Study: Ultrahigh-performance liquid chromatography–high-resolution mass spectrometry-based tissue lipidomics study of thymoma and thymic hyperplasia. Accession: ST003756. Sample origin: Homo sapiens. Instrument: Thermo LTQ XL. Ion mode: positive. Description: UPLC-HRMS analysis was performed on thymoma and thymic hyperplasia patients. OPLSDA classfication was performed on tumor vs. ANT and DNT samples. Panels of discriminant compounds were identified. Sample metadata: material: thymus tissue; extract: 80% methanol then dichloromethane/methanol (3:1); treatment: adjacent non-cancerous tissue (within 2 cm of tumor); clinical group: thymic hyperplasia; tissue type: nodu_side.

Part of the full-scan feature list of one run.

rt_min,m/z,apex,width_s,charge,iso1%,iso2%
5.77,756.480,1.1e4,7,-,-,-
5.78,1192.802,3.1e4,8,-,-,-
5.78,756.604,2.1e4,8,-,-,-
5.78,494.492,1.7e4,9,-,-,-
5.78,842.589,1.4e4,20,-,-,-
5.78,501.333,1.2e4,9,-,-,-
5.78,696.496,1.1e4,6,1,53,-
5.80,772.527,3.7e4,10,1,51,13
5.80,747.564,1.6e4,10,-,-,-
5.80,742.566,1.4e4,7,-,-,-
5.80,485.359,1.3e4,5,-,-,-
5.81,782.539,4.8e4,13,1,51,-
5.83,808.550,2.4e4,14,1,46,-
5.83,808.613,2.2e4,17,1,46,-
5.83,384.337,2.1e4,13,-,-,-
5.84,430.374,2.4e4,6,-,-,-
5.86,718.582,2.2e4,10,-,-,-
5.86,878.613,1.2e4,12,1,46,-
5.87,810.610,2.3e4,6,-,-,-
5.87,767.687,2.3e4,17,1,55,-
5.87,828.549,2.0e4,9,1,57,-
5.89,198.084,2.6e4,7,-,-,-
5.89,201.645,1.1e4,9,-,-,-
5.90,338.331,1.5e4,7,-,-,-
5.90,820.583,1.2e4,12,1,47,-
5.92,1194.817,5.9e4,10,1,88,34
5.92,790.538,4.5e4,11,1,45,-
5.92,806.648,1.3e4,5,1,54,-
5.92,745.581,1.1e4,8,-,-,-
5.94,722.512,5.1e4,10,1,40,-
5.94,691.575,3.5e4,8,1,38,-
5.94,1041.702,3.0e4,9,1,59,-
5.94,806.515,1.5e4,9,1,50,67
5.94,443.395,1.4e4,38,-,-,-
5.94,370.355,1.1e4,20,-,-,-
5.95,554.477,4.1e4,6,1,32,-
5.95,680.480,1.2e4,33,1,39,-
5.97,537.166,1.8e4,11,-,-,-
5.98,369.352,5.3e4,20,-,-,-
5.98,100.288,1.7e4,7,-,-,-
6.00,756.525,1.4e4,7,-,-,-
6.01,384.356,2.0e4,20,-,-,-
6.03,904.590,7.6e4,7,1,51,16
6.03,198.077,2.2e4,6,-,-,-
6.03,742.574,2.1e4,10,1,65,-
6.03,492.476,1.7e4,7,-,-,-
6.03,661.530,1.4e4,9,1,40,-
6.04,750.562,1.8e4,12,1,48,-
6.06,890.573,3.4e4,10,1,50,-
6.09,704.549,1.1e5,13,1,28,-
6.09,371.264,2.4e4,16,2,44,-
6.09,716.556,1.6e4,11,-,-,-
6.09,703.903,1.4e4,15,3,85,-
6.09,703.957,1.3e4,10,-,-,-
6.09,705.476,1.1e4,13,-,-,-
6.10,703.689,5.3e4,13,-,-,-
6.10,1066.346,1.6e4,7,-,-,-
6.10,710.360,1.4e4,5,-,-,-
6.10,714.556,1.4e4,9,-,-,-
6.10,703.145,1.3e4,10,-,-,-
6.10,704.013,1.2e4,10,3,136,-
6.10,703.290,1.2e4,12,1,71,-
6.10,703.270,1.1e4,11,1,65,-
6.12,722.546,4.2e4,12,2,93,-
6.12,715.550,3.6e4,12,2,107,-
6.12,704.499,3.5e4,12,1,33,77
6.12,808.604,2.9e4,4,-,-,-
6.12,703.373,2.7e4,13,3,151,-
6.12,808.566,1.9e4,12,-,-,-
6.12,703.856,1.6e4,10,-,-,-
6.12,703.894,1.6e4,9,-,-,-
6.12,703.219,1.2e4,12,-,-,-
6.12,729.521,1.2e4,11,-,-,-
6.12,698.190,1.1e4,12,-,-,-
6.12,704.846,1.1e4,8,-,-,-
6.13,175.896,5.4e4,16,2,12,-
6.13,708.557,4.3e4,9,-,-,-
6.13,156.241,4.0e4,4,-,-,-
6.13,685.566,3.5e4,12,-,-,-
6.13,176.022,2.8e4,12,-,-,-
6.13,704.458,2.4e4,4,1,39,71
6.13,1067.838,1.8e4,10,-,-,-
6.13,703.313,1.7e4,10,2,111,-
6.13,727.561,1.6e4,13,-,-,-
6.13,703.991,1.6e4,7,3,81,-
6.13,704.000,1.4e4,14,3,90,-
6.13,704.159,1.3e4,7,-,-,-
6.13,817.592,1.2e4,11,-,-,-
6.13,703.208,1.2e4,7,-,-,-
6.13,704.103,1.1e4,6,-,-,-
6.15,704.635,4.0e4,15,1,44,-
6.15,198.078,3.7e4,6,-,-,-
6.15,704.673,2.8e4,8,-,-,-
6.15,703.306,2.4e4,11,2,94,-
6.15,176.147,2.3e4,15,-,-,-
6.15,156.352,2.2e4,5,-,-,-
6.15,703.281,2.0e4,12,2,120,-
6.15,705.751,2.0e4,9,-,-,-
6.15,703.884,1.9e4,7,1,47,-
6.15,703.867,1.9e4,13,2,75,-
6.15,703.920,1.7e4,7,2,88,-
6.15,703.980,1.7e4,12,3,67,-
6.15,703.243,1.7e4,7,1,57,63
6.15,703.263,1.6e4,8,1,45,-
6.15,1074.329,1.6e4,8,-,-,-
6.15,1067.355,1.4e4,11,-,-,-
6.15,703.964,1.4e4,9,3,96,-
6.15,176.637,1.2e4,10,-,-,-
6.15,704.137,1.1e4,11,1,72,53
6.15,704.068,1.1e4,12,3,153,-
6.15,703.157,1.1e4,8,-,-,-
6.16,773.537,5.0e4,14,-,-,-
6.16,703.474,4.8e4,10,1,57,-
6.16,704.628,4.3e4,15,1,41,27
6.16,703.447,3.2e4,13,3,97,-
6.16,704.448,2.1e4,7,-,-,-
6.16,1066.834,1.8e4,10,2,154,-
6.16,703.875,1.5e4,13,2,95,-
6.16,715.057,1.4e4,9,-,-,-
6.16,703.234,1.3e4,9,-,-,-
6.16,752.558,1.2e4,8,-,-,-
6.16,704.263,1.1e4,7,-,-,-
6.18,703.424,3.6e4,11,3,94,-
6.18,198.080,3.4e4,11,-,-,-
6.18,705.602,3.1e4,16,-,-,-
6.18,703.794,2.7e4,14,-,-,-
6.18,199.955,2.4e4,4,-,-,-
6.18,703.320,2.2e4,11,2,92,-
6.18,756.572,1.7e4,6,-,-,-
6.18,703.252,1.5e4,14,1,62,-
6.18,703.937,1.5e4,9,3,76,-
6.18,703.886,1.4e4,8,1,65,-
6.18,816.587,1.4e4,14,-,-,-
6.18,703.913,1.4e4,13,3,69,-
6.18,702.575,1.4e4,12,-,-,-
6.18,703.946,1.2e4,10,3,89,-
6.19,703.646,7.8e4,12,1,40,23
6.19,703.413,3.4e4,12,1,44,-
6.19,776.579,3.1e4,9,1,46,-
6.19,703.738,3.0e4,12,1,60,-
6.19,728.518,2.8e4,12,-,-,-
6.19,703.362,1.9e4,13,1,59,-
6.19,703.835,1.7e4,14,-,-,-
6.19,884.613,1.4e4,13,-,-,-
6.19,744.492,1.4e4,8,-,-,-
6.19,703.971,1.2e4,13,-,-,-
6.21,703.667,5.1e4,13,-,-,-
6.21,766.538,4.0e4,7,-,-,-
6.21,703.773,2.4e4,13,2,46,-
6.21,705.548,2.3e4,7,-,-,-
6.21,703.801,2.1e4,12,-,-,-
6.21,704.394,2.1e4,12,1,51,-
6.21,703.347,1.7e4,13,2,122,-
6.21,788.530,1.4e4,18,-,-,-
6.21,706.629,1.4e4,10,-,-,-
6.21,686.569,1.3e4,13,-,-,-
6.21,704.122,1.2e4,8,-,-,-
6.21,707.509,1.1e4,9,-,-,-
6.22,704.435,1.8e4,12,-,-,-
6.22,704.716,1.3e4,13,-,-,-
6.24,703.537,8.4e4,8,-,-,-
6.24,703.495,4.7e4,14,-,-,-
6.24,406.329,1.2e4,9,-,-,-
6.25,703.703,4.2e4,15,-,-,-
6.25,732.456,1.6e4,10,-,-,-
6.25,767.541,1.4e4,9,-,-,-
6.25,518.493,1.4e4,6,-,-,-
6.27,732.518,5.9e4,13,-,-,-
6.27,732.621,3.7e4,12,-,-,-
6.27,198.082,3.4e4,8,-,-,-
6.27,770.512,1.4e4,9,-,-,-
6.28,732.582,1.1e5,8,1,39,10
6.28,754.536,4.7e4,10,1,33,-
6.28,732.495,4.1e4,11,1,48,-
6.28,199.950,3.0e4,14,-,-,-
6.28,769.594,2.3e4,20,-,-,-
6.28,732.480,2.1e4,11,-,-,-
6.28,762.046,1.8e4,5,2,118,-
6.28,732.670,1.7e4,9,-,-,-
6.28,183.392,1.2e4,14,-,-,-
6.30,732.594,8.9e4,4,1,49,12
6.30,733.581,5.6e4,14,1,20,-
6.30,199.952,3.1e4,7,-,-,-
6.30,183.141,2.3e4,12,-,-,-
6.30,732.446,2.0e4,6,-,-,-
6.30,783.724,1.9e4,7,-,-,-
6.30,732.630,1.9e4,7,-,-,-
6.30,732.659,1.7e4,9,-,-,-
6.30,782.280,1.3e4,8,-,-,-
6.31,782.467,6.5e4,11,1,52,-
6.31,783.002,1.7e4,4,-,-,-
6.31,766.550,1.7e4,13,-,-,-
6.33,783.622,5.3e4,16,1,34,-
6.33,783.713,2.8e4,11,-,-,-
6.33,782.328,2.2e4,10,2,89,-
6.33,801.541,1.9e4,10,1,55,-
6.33,185.377,1.7e4,16,-,-,-
6.33,782.965,1.7e4,7,-,-,-
6.33,189.238,1.5e4,11,-,-,-
6.33,173.795,1.5e4,7,-,-,-
